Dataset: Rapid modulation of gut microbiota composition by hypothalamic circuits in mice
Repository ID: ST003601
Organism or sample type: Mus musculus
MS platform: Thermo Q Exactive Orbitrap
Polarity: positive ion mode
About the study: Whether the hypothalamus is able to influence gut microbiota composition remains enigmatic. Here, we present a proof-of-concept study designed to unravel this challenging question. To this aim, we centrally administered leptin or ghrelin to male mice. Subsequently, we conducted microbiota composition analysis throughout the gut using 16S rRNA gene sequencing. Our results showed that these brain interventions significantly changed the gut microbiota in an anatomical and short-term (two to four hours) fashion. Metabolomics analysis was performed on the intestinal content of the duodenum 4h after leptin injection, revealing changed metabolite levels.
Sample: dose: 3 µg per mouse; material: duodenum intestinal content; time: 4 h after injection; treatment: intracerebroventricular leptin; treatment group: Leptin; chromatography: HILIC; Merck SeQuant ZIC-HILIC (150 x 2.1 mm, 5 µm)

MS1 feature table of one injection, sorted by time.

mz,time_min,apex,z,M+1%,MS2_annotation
318.2018,9.37,1.8e6,1,13,
161.0919,9.42,2.9e6,-,-,
334.1854,9.42,2.1e6,1,16,
146.0923,9.47,1.7e8,-,-,4-guanidinobutanoic acid; C5H11N3O2 [M+H]+
83.0603,9.47,8.9e7,-,-,
104.1069,9.47,1.5e7,1,5,
189.1232,9.47,7.3e6,1,8,C8H17N2O3+
375.2231,9.47,4.8e6,1,15,
114.0913,9.47,3.3e6,1,6,C6H12NO+
261.1440,9.47,1.6e6,1,12,C11H21N2O5+
248.1489,9.53,3.2e7,1,12,CAR 4:0;O; C11H21NO5 [M+H]+
81.0447,9.53,2.0e7,-,-,
114.0662,9.53,4.8e6,-,-,
223.1074,9.53,4.2e6,1,13,
456.2809,9.53,1.8e6,1,19,C21H38N5O6+
148.0966,9.58,3.2e6,-,-,
239.0515,9.58,1.9e6,-,-,C7H15N2O3S2+
118.0862,9.63,4.6e8,1,0,
177.1021,9.63,9.8e7,-,-,
124.1000,9.63,6.8e7,-,-,
160.0756,9.63,6.6e7,-,-,
119.0895,9.63,2.6e7,1,2,
123.0965,9.63,2.6e6,-,-,
101.0597,9.63,2.6e6,-,-,
77.0912,9.63,2.5e6,-,-,
114.0914,9.69,2.2e6,-,-,C6H12NO+
90.0914,9.69,1.9e6,-,-,
132.1018,9.74,2.4e7,-,-,C6H14NO2+
345.2127,9.74,5.8e6,1,17,
260.1602,9.74,4.2e6,1,12,C11H22N3O4+
316.1862,9.74,3.4e6,1,13,
246.1445,9.74,2.5e6,-,-,C10H20N3O4+
147.0763,9.74,2.5e6,-,-,
221.0953,9.74,1.9e6,-,-,C8H17N2O3S+
81.0447,9.80,2.0e7,-,-,
76.0757,9.80,1.7e7,1,4,
95.0603,9.80,8.0e6,-,-,C5H7N2+
219.1337,9.80,6.3e6,1,7,
141.1133,9.80,5.0e6,-,-,
253.1179,9.80,2.6e6,-,-,C12H17N2O4+
